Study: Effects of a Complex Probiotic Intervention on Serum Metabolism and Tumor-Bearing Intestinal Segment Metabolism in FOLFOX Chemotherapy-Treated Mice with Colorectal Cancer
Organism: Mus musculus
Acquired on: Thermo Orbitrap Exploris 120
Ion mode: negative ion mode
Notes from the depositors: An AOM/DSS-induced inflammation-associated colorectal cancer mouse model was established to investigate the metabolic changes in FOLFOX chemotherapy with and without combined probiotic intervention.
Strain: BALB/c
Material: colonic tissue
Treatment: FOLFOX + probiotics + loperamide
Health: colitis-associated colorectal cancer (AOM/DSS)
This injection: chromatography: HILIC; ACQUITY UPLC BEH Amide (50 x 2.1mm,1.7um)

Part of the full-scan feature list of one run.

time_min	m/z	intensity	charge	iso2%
3.46	600.439	1.1e5	-	-
3.47	161.056	4.6e5	-	-
3.47	694.422	1.3e5	-	-
3.47	246.033	1.1e5	-	-
3.47	553.957	1.1e5	-	-
3.50	472.002	2.2e5	-	-
3.50	194.905	2.1e5	-	-
3.50	413.960	1.6e5	-	-
3.50	606.939	1.6e5	-	-
3.50	166.996	1.2e5	-	-
3.50	331.001	1.2e5	-	-
3.50	614.956	1.1e5	-	-
3.51	105.037	5.6e5	-	-
3.51	218.077	4.5e5	-	-
3.51	389.999	2.7e5	-	-
3.51	204.033	2.1e5	-	-
3.51	495.964	1.9e5	-	-
3.51	248.998	1.8e5	-	-
3.51	548.955	1.7e5	-	-
3.51	466.952	1.6e5	-	-
3.51	429.991	1.6e5	-	-
3.51	614.927	1.5e5	-	-
3.51	125.900	1.4e5	-	-
3.51	164.038	1.4e5	-	-
3.51	565.938	1.4e5	-	-
3.51	413.005	1.4e5	-	-
3.51	511.994	1.3e5	-	-
3.51	696.930	1.3e5	-	-
3.51	187.035	1.3e5	-	-
3.51	442.155	1.2e5	-	-
3.51	688.939	1.2e5	-	-
3.52	301.043	2.2e5	-	-
3.52	273.119	1.5e5	-	-
3.52	577.968	1.1e5	-	-
3.52	384.949	1.1e5	-	-
3.53	308.098	7.2e5	-	-
3.53	390.100	1.7e5	-	-
3.53	228.098	1.3e5	-	-
3.54	661.039	5.6e5	1	-
3.54	579.037	5.3e5	1	-
3.54	497.034	4.2e5	-	-
3.54	577.057	4.0e5	1	-
3.54	637.078	3.3e5	1	-
3.54	123.902	3.1e5	-	-
3.54	743.042	3.0e5	-	-
3.54	202.083	2.7e5	-	-
3.54	683.021	2.6e5	-	-
3.54	747.087	2.5e5	-	-
3.54	601.018	2.4e5	-	-
3.54	519.015	2.3e5	-	-
3.54	665.084	2.2e5	-	-
3.54	829.090	2.0e5	-	-
3.54	663.105	1.7e5	-	-
3.54	719.082	1.7e5	-	-
3.54	229.043	1.6e5	-	-
3.54	767.003	1.5e5	-	-
3.54	511.028	1.4e5	-	-
3.54	765.025	1.2e5	-	-
3.54	677.013	1.1e5	-	-
3.55	391.070	1.4e6	1	-
3.55	473.073	1.3e6	1	-
3.55	309.067	1.1e6	1	-
3.55	413.052	1.0e6	1	-
3.55	331.049	9.3e5	1	-
3.55	495.054	8.5e5	1	-
3.55	555.075	6.6e5	1	-
3.55	127.051	6.2e5	-	-
3.55	395.114	5.0e5	-	-
3.55	477.117	4.9e5	-	-
3.55	559.120	4.8e5	-	-
3.55	371.041	3.9e5	-	-
3.55	499.099	3.7e5	-	-
3.55	289.038	3.1e5	-	-
3.55	581.102	2.7e5	-	-
3.55	641.123	2.5e5	-	-
3.55	417.097	2.3e5	-	-
3.55	528.203	1.7e5	-	-
3.55	335.094	1.7e5	-	-
3.55	437.013	1.7e5	-	-
3.55	476.047	1.6e5	-	-
3.55	723.126	1.5e5	-	-
3.55	319.077	1.3e5	-	-
3.55	286.101	1.3e5	-	-
3.55	453.044	1.2e5	-	-
3.55	394.044	1.1e5	-	-
3.56	272.085	1.1e6	1	-
3.56	102.056	6.9e5	-	-
3.56	142.998	2.1e5	-	-
3.56	518.094	1.1e5	-	-
3.58	186.038	7.6e5	1	-
3.58	231.059	3.6e5	-	-
3.58	299.096	2.9e5	-	-
3.58	258.070	1.9e5	-	-
3.58	144.027	1.9e5	-	-
3.58	514.049	1.5e5	-	-
3.58	372.025	1.5e5	-	-
3.58	454.028	1.5e5	-	-
3.58	108.093	1.3e5	-	-
3.58	620.013	1.2e5	-	-
3.58	538.010	1.1e5	-	-
3.59	216.023	6.9e5	-	-
3.59	213.048	4.0e5	-	-
3.59	245.113	2.4e5	-	-
3.59	259.104	2.4e5	-	-
3.59	459.057	2.0e5	-	-
3.59	377.054	1.7e5	-	-
3.59	399.036	1.7e5	-	-
3.59	317.033	1.6e5	-	-
3.59	235.030	1.5e5	-	-
3.59	245.088	1.3e5	-	-
3.60	445.130	5.0e5	1	-
3.60	211.083	2.1e5	-	-
3.60	347.989	1.5e5	-	-
3.60	481.039	1.4e5	-	-
3.61	188.067	5.4e5	-	-
3.61	145.050	2.6e5	-	-
3.62	245.076	1.3e5	-	-
3.62	235.953	1.2e5	-	-
3.63	214.048	8.0e5	-	-
3.63	231.098	2.7e5	-	-
3.63	296.051	1.6e5	-	-
3.63	244.166	1.5e5	-	-
3.64	77.054	5.8e5	-	-
3.64	120.038	1.9e5	-	-
3.64	102.027	1.6e5	-	-
3.64	378.054	1.1e5	-	-
3.65	495.168	8.4e5	1	9
3.65	131.034	6.4e5	-	-
3.65	99.008	5.4e5	-	-
3.65	221.003	3.6e5	-	-
3.65	262.954	2.8e5	-	-
3.65	120.029	2.7e5	-	-
3.65	303.006	2.6e5	-	-
3.65	385.009	1.6e5	-	-
3.65	201.996	1.2e5	-	-
3.65	529.036	1.2e5	-	-
3.67	359.118	1.1e6	-	-
3.67	188.056	8.5e5	-	-
3.67	76.039	4.9e5	-	-
3.67	344.957	2.7e5	-	-
3.67	432.046	2.3e5	-	-
3.67	365.030	2.3e5	1	-
3.67	447.033	1.8e5	-	-
3.67	350.043	1.7e5	-	-
3.67	278.012	1.5e5	-	-
3.67	463.010	1.5e5	-	-
3.67	82.954	1.3e5	-	-
3.67	282.956	1.2e5	-	-
3.68	215.032	1.1e6	-	-
3.68	367.104	7.3e5	-	-
3.68	217.029	3.4e5	-	-
3.68	283.028	3.3e5	1	-
3.68	381.007	1.9e5	-	-
3.68	225.061	1.8e5	-	-
3.68	366.107	1.7e5	-	-
3.68	321.079	1.6e5	-	-
3.68	159.029	1.2e5	-	-
3.68	261.058	1.1e5	-	-
3.69	182.022	1.3e6	-	-
3.69	311.108	9.2e5	1	-
3.69	298.113	5.4e5	1	-
3.69	195.050	5.2e5	-	-
3.69	481.006	2.5e5	-	-
3.69	113.035	2.3e5	-	-
3.69	267.071	2.1e5	-	-
3.69	668.087	2.1e5	-	-
3.69	240.036	1.8e5	-	-
3.69	156.004	1.6e5	-	-
3.69	165.040	1.4e5	-	-
3.69	563.010	1.4e5	-	-
3.69	200.032	1.4e5	-	-
3.69	566.169	1.4e5	-	-
3.69	750.090	1.4e5	-	-
3.69	72.993	1.3e5	-	-
3.70	253.008	1.4e6	-	-
3.70	480.121	1.2e6	1	-
3.70	319.090	7.1e5	-	-
3.70	573.217	6.9e5	-	-
3.70	171.006	6.6e5	-	-
3.70	399.003	4.7e5	-	-
3.70	293.175	4.4e5	1	-
3.70	420.100	4.4e5	-	-
3.70	562.124	4.3e5	-	-
3.70	504.082	3.4e5	-	-
3.70	274.990	3.1e5	-	-
3.70	586.085	3.1e5	-	-
3.70	317.001	3.1e5	-	-
3.70	338.096	3.0e5	-	-
3.70	502.102	3.0e5	-	-
3.70	400.097	2.5e5	-	-
3.70	402.163	2.3e5	-	-
3.70	414.092	2.0e5	-	-
3.70	483.096	1.8e5	-	-
3.70	318.095	1.6e5	-	-
3.70	356.993	1.6e5	-	-
3.70	197.021	1.6e5	-	-
3.70	245.088	1.5e5	-	-
3.70	484.166	1.5e5	-	-
3.70	279.024	1.5e5	-	-
3.70	496.096	1.5e5	-	-
3.70	152.995	1.4e5	-	-
3.70	564.103	1.2e5	-	-
3.70	436.074	1.2e5	-	-
3.70	584.105	1.2e5	-	-
3.71	174.088	1.3e6	-	-
3.71	256.090	5.0e5	-	-
3.71	302.100	3.6e5	-	-
3.71	345.094	3.1e5	-	-
3.71	367.076	1.8e5	-	-
3.71	114.019	1.7e5	-	-
3.71	130.050	1.6e5	-	-
3.71	210.053	1.2e5	-	-
3.72	324.092	3.4e5	-	-
3.73	378.053	3.3e5	-	-
3.73	85.029	2.8e5	-	-
3.73	425.129	2.7e5	-	-
3.73	237.083	2.3e5	-	-
3.73	336.078	1.2e5	-	-
3.73	275.087	1.1e5	-	-
3.73	460.057	1.1e5	-	-
3.74	261.072	1.1e6	-	-
3.74	405.064	1.1e6	1	-
3.74	228.048	1.0e6	1	-
3.74	217.046	7.1e5	-	-
3.74	296.050	5.9e5	-	-
3.74	299.025	5.2e5	-	-
3.74	411.078	4.3e5	-	-
3.74	596.083	4.1e5	1	-
3.74	403.147	3.6e5	-	-
3.74	259.018	2.9e5	-	-
3.74	399.056	2.6e5	-	-
3.74	468.060	2.4e5	-	-
3.74	602.095	2.3e5	-	-
3.74	314.096	2.1e5	-	-
3.74	135.980	1.9e5	-	-
3.74	316.053	1.8e5	-	-
3.74	421.038	1.7e5	-	-
3.74	490.042	1.4e5	-	-
3.75	327.107	1.3e6	-	-
3.75	528.079	1.1e6	1	-
3.75	534.092	1.1e6	1	-
3.75	512.111	1.1e6	-	-
3.75	151.056	1.0e6	-	-
3.75	506.097	9.9e5	1	-
3.75	389.096	9.7e5	-	-
3.75	574.099	8.7e5	-	-
3.75	353.036	8.1e5	-	-
3.75	134.049	7.6e5	-	-
3.75	349.089	7.5e5	-	-
3.75	580.113	5.9e5	-	-
3.75	253.004	5.9e5	-	-
3.75	107.066	5.8e5	-	-
3.75	331.054	5.8e5	-	-
3.75	552.117	5.6e5	-	-
3.75	703.127	5.6e5	1	-
3.75	550.063	5.2e5	-	-
3.75	191.019	5.0e5	-	-
3.75	234.062	4.6e5	-	-
3.75	558.131	4.5e5	-	-
3.75	518.124	4.5e5	-	-
3.75	697.114	4.5e5	-	-
3.75	540.106	4.3e5	-	-
3.75	719.097	4.0e5	-	-
3.75	422.039	3.9e5	-	-
3.75	230.066	3.7e5	-	-
3.75	556.075	3.6e5	-	-
3.75	490.129	3.6e5	-	-
3.75	371.071	3.5e5	-	-
3.75	725.110	3.4e5	-	-
3.75	544.053	3.3e5	-	-
3.75	243.061	3.2e5	-	-
3.75	484.115	3.2e5	-	-
3.75	522.070	3.1e5	-	-
3.75	681.145	3.0e5	-	-
3.75	765.116	3.0e5	-	-
3.75	293.098	3.0e5	-	-
3.75	320.090	2.8e5	-	-
3.75	709.141	2.7e5	-	-
3.75	771.130	2.6e5	-	-
3.75	245.970	2.5e5	-	-
3.75	488.160	2.3e5	-	-
3.75	743.133	2.3e5	-	-
3.75	166.014	2.2e5	-	-
3.75	562.089	2.1e5	-	-
3.75	305.044	2.1e5	-	-
3.75	590.073	2.1e5	-	-
3.75	749.147	2.1e5	-	-
3.75	741.080	2.0e5	-	-
3.75	675.130	1.8e5	-	-
3.75	713.086	1.8e5	-	-
3.75	400.057	1.7e5	-	-
3.75	787.100	1.6e5	-	-
3.75	687.158	1.5e5	-	-
3.75	635.041	1.5e5	-	-
3.75	735.069	1.4e5	-	-
3.75	151.061	1.4e5	-	-
3.75	183.970	1.4e5	-	-
3.75	500.088	1.3e5	-	-
3.75	342.071	1.1e5	-	-
3.75	793.113	1.1e5	-	-
3.77	375.017	5.9e5	-	-
3.77	381.031	4.3e5	-	-
3.77	428.053	3.2e5	-	-
3.77	444.022	3.1e5	-	-
3.77	160.024	2.7e5	-	-
3.77	304.060	2.5e5	-	-
3.77	450.035	1.9e5	-	-
3.77	731.123	1.9e5	-	-
3.77	619.070	1.8e5	-	-
3.77	747.093	1.7e5	-	-
3.77	566.035	1.6e5	-	-
3.77	572.048	1.6e5	-	-
3.77	184.001	1.6e5	-	-
3.77	438.013	1.5e5	-	-
3.77	613.057	1.5e5	-	-
3.77	459.995	1.2e5	-	-
3.78	256.044	9.4e5	-	-
3.78	266.004	6.7e5	1	-
3.78	338.046	3.7e5	-	-
3.78	441.046	3.0e5	-	-
3.78	272.017	3.0e5	-	-
3.78	348.007	2.7e5	-	-
3.78	447.060	2.4e5	-	-
3.78	404.103	2.4e5	-	-
3.78	457.021	1.7e5	-	-
3.78	463.034	1.7e5	-	-
3.78	268.978	1.6e5	-	-
3.78	228.036	1.5e5	-	-
3.78	288.119	1.4e5	-	-
3.78	244.013	1.4e5	-	-
3.78	310.038	1.2e5	-	-
3.79	332.033	9.4e5	-	-
3.79	414.035	2.8e5	-	-
3.79	372.025	2.0e5	-	-
3.79	335.007	1.8e5	-	-
3.79	290.022	1.7e5	-	-
3.79	387.999	1.3e5	-	-
3.79	523.048	1.3e5	-	-
3.79	420.050	1.2e5	-	-
3.80	230.039	1.6e5	-	-
3.80	430.008	1.4e5	-	-
3.80	514.064	1.2e5	-	-
3.81	301.064	8.7e5	1	-
3.81	323.046	4.7e5	-	-
3.81	307.078	3.6e5	-	-
3.81	345.028	3.6e5	-	-
3.81	544.012	2.0e5	-	-
3.81	329.060	1.8e5	-	-
3.81	351.042	1.6e5	-	-
3.81	361.002	1.4e5	-	-
3.81	339.020	1.2e5	-	-
3.82	356.991	1.4e6	-	-
3.82	236.987	1.1e6	-	-
3.82	374.977	1.1e6	-	-
3.82	376.974	5.6e5	-	-
3.82	508.014	4.2e5	-	-
3.82	203.030	4.0e5	-	-
3.82	378.973	3.9e5	-	-
3.82	456.980	3.0e5	-	-
3.82	235.991	2.8e5	-	-
3.82	71.014	2.8e5	-	-
3.82	522.031	2.3e5	-	-
3.82	247.093	2.1e5	-	-
3.82	136.964	1.7e5	-	-
3.82	512.012	1.7e5	-	-
3.82	458.978	1.6e5	-	-
3.82	314.964	1.5e5	-	-
3.82	279.034	1.3e5	-	-
3.83	287.049	1.3e6	1	-
3.83	382.099	1.2e6	-	-
3.83	217.991	5.4e5	-	-
3.83	309.030	4.8e5	-	-
3.83	214.033	4.5e5	-	-
3.83	288.033	2.5e5	-	-
3.83	273.037	2.0e5	-	-
3.83	325.005	1.3e5	-	-
3.84	318.017	7.2e5	1	-
3.84	251.988	5.6e5	1	-
3.84	154.012	4.7e5	-	-
3.84	331.012	3.7e5	-	-
3.84	400.020	2.8e5	-	-
3.84	346.986	2.0e5	1	-
3.84	320.992	1.7e5	-	-
3.84	236.998	1.6e5	-	-
3.84	214.020	1.5e5	-	-
3.84	413.015	1.4e5	-	-
3.84	402.997	1.4e5	-	-
3.84	358.009	1.3e5	-	-
3.86	238.989	3.1e5	-	-
3.86	387.025	2.8e5	1	-
3.86	333.991	2.8e5	-	-
3.86	246.980	2.5e5	-	-
3.86	415.993	1.9e5	-	-
3.87	345.014	2.5e5	-	-
3.87	344.957	1.8e5	-	-
3.87	216.023	1.6e5	-	-
3.87	328.983	1.6e5	-	-
3.87	189.012	1.4e5	-	-
3.87	226.048	1.4e5	-	-
3.88	217.082	5.3e5	-	-
